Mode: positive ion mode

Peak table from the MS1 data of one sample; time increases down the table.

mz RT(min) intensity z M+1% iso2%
341.262 17.24 2.3e1 - - -
335.274 17.24 1.2e1 - - -
574.526 17.25 5.1e1 - - -
704.691 17.25 4.5e1 - - -
547.493 17.25 4.3e1 - - -
506.466 17.25 3.3e1 - - -
717.694 17.25 2.6e1 - - -
691.497 17.25 2.3e1 - - -
408.361 17.25 2.3e1 - - -
541.559 17.25 2.1e1 - - -
706.695 17.26 5.0e1 - - -
339.342 17.26 4.9e1 - - -
628.567 17.26 4.8e1 - - -
654.598 17.26 3.7e1 - - -
511.496 17.26 3.4e1 - - -
445.315 17.26 3.3e1 - - -
355.283 17.26 2.9e1 - - -
558.498 17.26 2.4e1 - - -
653.682 17.26 2.2e1 - - -
629.569 17.27 4.3e1 - - -
546.497 17.27 4.1e1 - - -
522.497 17.28 5.0e1 - - -
443.330 17.28 4.0e1 - - -
571.483 17.28 3.3e1 - - -
129.989 17.28 2.7e1 - - -
555.561 17.28 2.2e1 - - -
532.482 17.28 3.6e1 - - -
494.453 17.28 2.8e1 - - -
355.277 17.28 2.4e1 - - -
540.544 17.29 4.7e1 - - -
657.601 17.29 3.7e1 - - -
479.437 17.29 1.4e1 - - -
1348.895 17.30 2.5e1 - - -
541.434 17.30 1.8e1 - - -
215.122 17.30 1.3e1 - - -
652.666 17.31 5.4e1 - - -
563.528 17.31 5.0e1 - - -
844.636 17.31 3.9e1 1 81 -
265.966 17.31 2.7e1 - - -
124.089 17.31 1.4e1 - - -
645.610 17.32 4.3e1 - - -
401.278 17.32 3.9e1 - - -
551.528 17.32 3.5e1 - - -
597.608 17.32 3.2e1 - - -
711.538 17.32 3.0e1 - - -
742.694 17.32 2.1e1 - - -
438.388 17.32 1.9e1 - - -
721.518 17.33 4.2e1 - - -
575.527 17.33 3.9e1 - - -
429.315 17.33 2.9e1 - - -
146.978 17.33 2.7e1 - - -
701.664 17.33 2.5e1 - - -
541.550 17.33 2.4e1 - - -
690.661 17.34 5.6e1 - - -
600.530 17.34 4.4e1 - - -
686.638 17.34 3.8e1 - - -
508.485 17.34 3.7e1 - - -
547.483 17.34 3.5e1 - - -
675.651 17.34 3.2e1 - - -
726.660 17.34 2.8e1 - - -
707.689 17.34 2.7e1 - - -
689.647 17.34 2.7e1 - - -
745.736 17.34 2.3e1 - - -
658.604 17.34 5.3e1 - - -
549.506 17.34 4.6e1 - - -
487.368 17.34 3.7e1 - - -
680.684 17.34 3.6e1 - - -
339.346 17.34 3.1e1 - - -
625.518 17.34 2.4e1 - - -
415.297 17.34 2.3e1 - - -
504.441 17.34 1.5e1 - - -
609.597 17.35 4.8e1 - - -
691.673 17.35 4.2e1 - - -
679.677 17.35 3.7e1 - - -
391.278 17.35 2.3e1 - - -
366.313 17.35 1.5e1 - - -
581.576 17.36 5.2e1 - - -
565.535 17.36 5.1e1 - - -
522.500 17.36 4.6e1 - - -
539.526 17.36 3.7e1 - - -
445.318 17.36 3.5e1 - - -
380.339 17.36 2.2e1 - - -
553.539 17.37 4.2e1 - - -
586.519 17.37 4.0e1 - - -
413.276 17.37 3.3e1 - - -
508.471 17.37 3.0e1 - - -
229.141 17.37 1.1e1 - - -
631.591 17.38 5.4e1 - - -
688.650 17.38 5.3e1 - - -
561.509 17.38 4.2e1 - - -
546.495 17.38 3.2e1 - - -
217.105 17.38 3.0e1 - - -
535.500 17.38 3.0e1 - - -
273.166 17.38 2.5e1 - - -
647.615 17.39 4.4e1 - - -
600.543 17.39 4.3e1 - - -
560.515 17.39 4.2e1 - - -
487.356 17.39 3.8e1 - - -
790.594 17.39 1.7e1 - - -
619.580 17.39 5.4e1 - - -
536.515 17.39 4.8e1 - - -
583.585 17.39 3.0e1 - - -
497.481 17.39 2.4e1 - - -
261.137 17.39 2.1e1 - - -
628.567 17.40 5.4e1 - - -
524.505 17.40 4.5e1 - - -
102.130 17.40 3.4e1 - - -
665.683 17.40 2.9e1 - - -
689.533 17.40 2.6e1 - - -
707.492 17.40 1.8e1 - - -
357.263 17.41 5.4e1 - - -
591.545 17.41 5.2e1 - - -
510.497 17.41 5.1e1 - - -
589.531 17.41 4.5e1 - - -
522.492 17.41 4.4e1 - - -
516.451 17.41 2.0e1 - - -
616.570 17.42 5.3e1 - - -
551.530 17.42 4.4e1 - - -
559.493 17.42 3.2e1 - - -
533.480 17.42 2.6e1 - - -
518.458 17.42 2.4e1 - - -
136.023 17.42 1.8e1 - - -
443.332 17.43 4.3e1 - - -
649.633 17.43 4.0e1 - - -
406.336 17.43 3.6e1 - - -
611.498 17.43 2.0e1 - - -
466.437 17.43 1.8e1 - - -
595.595 17.44 5.3e1 - - -
696.632 17.44 4.7e1 - - -
684.203 17.44 4.6e1 - - -
523.495 17.44 3.2e1 - - -
570.594 17.45 3.2e1 - - -
700.209 17.45 2.7e1 - - -
493.460 17.45 1.7e1 - - -
733.726 17.45 1.5e1 - - -
540.536 17.45 5.5e1 - - -
413.263 17.45 4.1e1 - - -
545.467 17.45 3.2e1 - - -
625.633 17.45 3.2e1 - - -
555.565 17.45 2.7e1 - - -
394.337 17.45 2.7e1 - - -
517.446 17.45 1.8e1 - - -
758.592 17.45 1.1e1 - - -
677.643 17.46 4.7e1 - - -
561.497 17.46 3.9e1 - - -
547.493 17.46 3.5e1 - - -
525.501 17.46 3.3e1 - - -
703.582 17.46 3.3e1 - - -
313.235 17.46 3.3e1 - - -
507.474 17.46 2.0e1 - - -
366.318 17.46 1.7e1 - - -
631.575 17.47 5.5e1 - - -
605.573 17.47 5.3e1 - - -
589.539 17.47 5.2e1 - - -
577.539 17.47 5.2e1 - - -
572.509 17.47 4.0e1 - - -
686.446 17.48 4.9e1 - - -
716.683 17.48 3.4e1 - - -
882.487 17.48 3.3e1 - - -
452.401 17.48 2.0e1 - - -
687.440 17.48 1.8e1 - - -
410.355 17.48 1.6e1 - - -
690.667 17.49 5.6e1 - - -
674.654 17.49 5.3e1 - - -
401.287 17.49 5.1e1 - - -
820.593 17.49 5.1e1 - - -
692.689 17.49 5.1e1 - - -
631.582 17.49 4.4e1 - - -
795.517 17.49 3.4e1 - - -
712.657 17.49 3.2e1 - - -
656.612 17.49 3.1e1 - - -
571.486 17.49 3.1e1 - - -
506.451 17.49 2.4e1 - - -
327.250 17.49 1.6e1 - - -
754.414 17.50 4.5e1 - - -
573.510 17.50 4.0e1 - - -
585.517 17.50 3.3e1 - - -
671.619 17.50 3.3e1 - - -
862.633 17.50 2.9e1 - - -
603.550 17.50 4.8e1 - - -
748.434 17.50 3.9e1 - - -
313.240 17.50 3.0e1 - - -
691.686 17.50 2.7e1 - - -
685.193 17.50 2.4e1 - - -
493.445 17.50 1.5e1 - - -
539.534 17.51 3.8e1 - - -
536.512 17.52 5.2e1 - - -
587.520 17.52 4.4e1 - - -
507.466 17.52 2.8e1 - - -
558.485 17.52 2.5e1 - - -
753.699 17.52 1.2e1 - - -
628.578 17.53 5.2e1 - - -
659.619 17.53 4.6e1 - - -
510.495 17.53 4.4e1 - - -
647.623 17.53 4.3e1 - - -
702.676 17.53 4.2e1 - - -
698.637 17.53 4.0e1 - - -
508.475 17.53 3.3e1 - - -
542.561 17.53 3.0e1 - - -
541.540 17.53 2.8e1 - - -
494.460 17.53 2.3e1 - - -
768.705 17.53 1.6e1 - - -
633.595 17.54 5.2e1 - - -
585.495 17.54 3.6e1 - - -
694.484 17.54 3.3e1 - - -
710.629 17.54 3.3e1 - - -
548.509 17.55 5.4e1 - - -
690.683 17.55 4.7e1 - - -
627.553 17.55 4.0e1 - - -
586.521 17.55 3.9e1 - - -
718.697 17.55 3.6e1 - - -
695.691 17.55 2.4e1 - - -
591.557 17.56 5.6e1 - - -
565.540 17.56 4.5e1 - - -
534.496 17.56 4.0e1 - - -
626.632 17.56 2.6e1 - - -
699.642 17.56 2.4e1 - - -
637.629 17.56 5.1e1 - - -
567.554 17.56 4.9e1 - - -
522.501 17.56 4.0e1 - - -
669.616 17.56 2.9e1 - - -
112.089 17.56 2.5e1 - - -
391.293 17.56 2.0e1 - - -
491.429 17.56 1.9e1 - - -
497.465 17.56 1.5e1 - - -
128.142 17.58 5.5e1 - - -
102.129 17.58 4.8e1 - - -
357.264 17.58 4.8e1 - - -
600.540 17.58 4.6e1 - - -
217.106 17.58 3.5e1 - - -
512.516 17.58 3.4e1 - - -
512.399 17.58 1.6e1 - - -
399.310 17.59 2.8e1 - - -
507.452 17.59 1.7e1 - - -
385.296 17.60 3.3e1 - - -
443.323 17.60 3.2e1 - - -
551.514 17.61 3.8e1 - - -
313.235 17.61 3.0e1 - - -
708.512 17.61 5.4e1 - - -
129.987 17.61 3.2e1 - - -
677.663 17.61 3.1e1 - - -
487.362 17.61 2.8e1 - - -
141.141 17.61 2.7e1 - - -
542.575 17.61 2.3e1 - - -
503.430 17.61 2.1e1 - - -
515.406 17.61 1.9e1 - - -
430.913 17.62 2.9e1 - - -
671.626 17.62 2.8e1 - - -
717.712 17.62 1.4e1 - - -
265.963 17.63 5.1e1 - - -
706.688 17.63 3.9e1 - - -
429.312 17.63 3.3e1 - - -
775.641 17.63 1.7e1 - - -
623.621 17.64 5.1e1 - - -
158.969 17.64 4.8e1 - - -
751.517 17.64 4.6e1 - - -
508.477 17.64 3.9e1 - - -
691.503 17.64 3.4e1 - - -
611.629 17.64 2.8e1 - - -
566.881 17.64 1.9e1 - - -
326.874 17.64 1.4e1 - - -
587.523 17.65 4.6e1 - - -
680.696 17.65 4.3e1 - - -
763.519 17.65 3.1e1 - - -
366.317 17.65 2.6e1 - - -
380.335 17.65 1.9e1 - - -
797.156 17.65 1.8e1 - - -
480.455 17.65 1.8e1 - - -
649.618 17.66 4.9e1 - - -
615.549 17.66 4.7e1 - - -
575.521 17.66 4.7e1 - - -
633.609 17.66 4.6e1 - - -
675.629 17.66 4.3e1 - - -
549.497 17.66 4.3e1 - - -
339.351 17.66 1.8e1 - - -
789.616 17.66 1.6e1 - - -
645.590 17.67 4.9e1 - - -
547.488 17.67 4.2e1 - - -
670.610 17.67 4.1e1 - - -
694.491 17.67 4.0e1 - - -
531.428 17.67 3.7e1 - - -
698.629 17.67 3.4e1 - - -
520.481 17.67 2.9e1 - - -
410.350 17.67 1.7e1 - - -
686.647 17.67 4.1e1 - - -
546.490 17.67 3.5e1 - - -
509.480 17.67 2.5e1 - - -
524.508 17.68 4.5e1 - - -
573.510 17.68 3.7e1 - - -
687.653 17.68 3.3e1 - - -
659.603 17.69 4.9e1 - - -
700.656 17.69 4.2e1 - - -
599.520 17.69 4.1e1 - - -
491.431 17.69 1.9e1 - - -
498.396 17.69 1.5e1 - - -
588.541 17.70 5.5e1 - - -
642.576 17.70 5.2e1 - - -
668.613 17.70 5.1e1 - - -
601.522 17.70 4.9e1 - - -
742.484 17.70 1.4e1 - - -
663.461 17.71 3.3e1 - - -
391.279 17.71 1.8e1 - - -
643.578 17.72 4.9e1 - - -
577.543 17.72 4.8e1 - - -
680.684 17.72 4.5e1 - - -
510.487 17.72 4.4e1 - - -
529.437 17.72 3.1e1 - - -
217.106 17.72 2.7e1 - - -
509.471 17.72 2.5e1 - - -
527.536 17.72 2.1e1 - - -
399.305 17.72 1.9e1 - - -
757.693 17.72 1.5e1 - - -
635.615 17.72 4.8e1 - - -
647.626 17.72 4.7e1 - - -
597.609 17.72 4.3e1 - - -
572.504 17.72 3.8e1 - - -
520.481 17.72 3.2e1 - - -
528.539 17.72 2.9e1 - - -
764.540 17.72 2.6e1 - - -
744.715 17.72 2.3e1 - - -
567.551 17.73 5.5e1 - - -
551.525 17.73 5.0e1 - - -
575.527 17.73 5.0e1 - - -
690.684 17.73 4.6e1 - - -
535.491 17.73 4.2e1 - - -
429.327 17.73 3.5e1 - - -
385.292 17.73 2.8e1 - - -
733.553 17.73 2.6e1 - - -
542.556 17.73 2.5e1 - - -
685.651 17.73 1.9e1 - - -
532.487 17.74 4.0e1 - - -
547.498 17.74 3.7e1 - - -
406.331 17.74 3.5e1 - - -
494.466 17.74 2.2e1 - - -
717.527 17.74 1.5e1 - - -
526.530 17.75 4.3e1 - - -
523.496 17.75 3.5e1 - - -
549.510 17.76 4.9e1 - - -
565.538 17.76 4.8e1 - - -
574.514 17.76 4.5e1 - - -
559.482 17.76 3.9e1 - - -
521.473 17.76 3.3e1 - - -
518.467 17.76 2.8e1 - - -
503.414 17.76 2.0e1 - - -
438.383 17.76 2.0e1 - - -
477.423 17.76 1.6e1 - - -
688.671 17.77 4.5e1 - - -
663.460 17.77 3.5e1 - - -
703.684 17.77 2.5e1 - - -
371.276 17.77 2.2e1 - - -
497.482 17.77 2.2e1 - - -
493.447 17.77 1.8e1 - - -
627.554 17.78 5.1e1 - - -
686.660 17.78 3.9e1 - - -
669.613 17.78 2.6e1 - - -
629.562 17.78 5.1e1 - - -
654.586 17.78 2.7e1 - - -
226.951 17.78 2.4e1 - - -
677.658 17.81 4.2e1 - - -
774.529 17.82 1.6e1 - - -
183.964 17.83 5.4e1 - - -
109.965 17.83 3.2e1 - - -
178.996 17.84 3.1e1 - - -
283.908 17.84 3.0e1 - - -
124.958 17.84 2.2e1 - - -
130.006 17.84 2.1e1 - - -
575.655 17.84 1.6e1 - - -
358.808 17.85 5.5e1 - - -
259.893 17.87 5.1e1 - - -
396.738 17.88 4.9e1 - - -
139.469 17.88 2.0e1 - - -
211.901 17.89 9.1e0 - - -
320.877 17.90 3.2e1 - - -
479.705 17.92 1.5e1 - - -
277.865 17.92 1.2e1 - - -
100.508 17.93 2.5e1 - - -
434.718 17.93 2.1e1 - - -
143.033 17.93 1.5e1 - - -
102.509 17.93 9.1e0 - - -
117.936 17.94 3.0e1 - - -
155.984 17.94 2.7e1 - - -
180.990 17.94 1.7e1 - - -
127.971 17.94 1.6e1 - - -
495.817 17.94 8.1e0 - - -
175.955 17.94 6.1e0 - - -
304.892 17.94 3.9e1 - - -
199.989 17.94 3.4e1 - - -
300.904 17.94 3.1e1 - - -
291.863 17.94 1.8e1 - - -
435.735 17.94 1.7e1 - - -
285.887 17.94 1.5e1 - - -
449.792 17.94 1.2e1 - - -
512.822 17.95 4.2e1 - - -
110.521 17.95 3.4e1 - - -
262.853 17.95 3.0e1 - - -
208.415 17.95 1.1e1 - - -
493.726 17.95 7.1e0 - - -
494.804 17.96 4.4e1 - - -
167.979 17.96 7.1e0 - - -
213.885 17.97 3.0e1 - - -
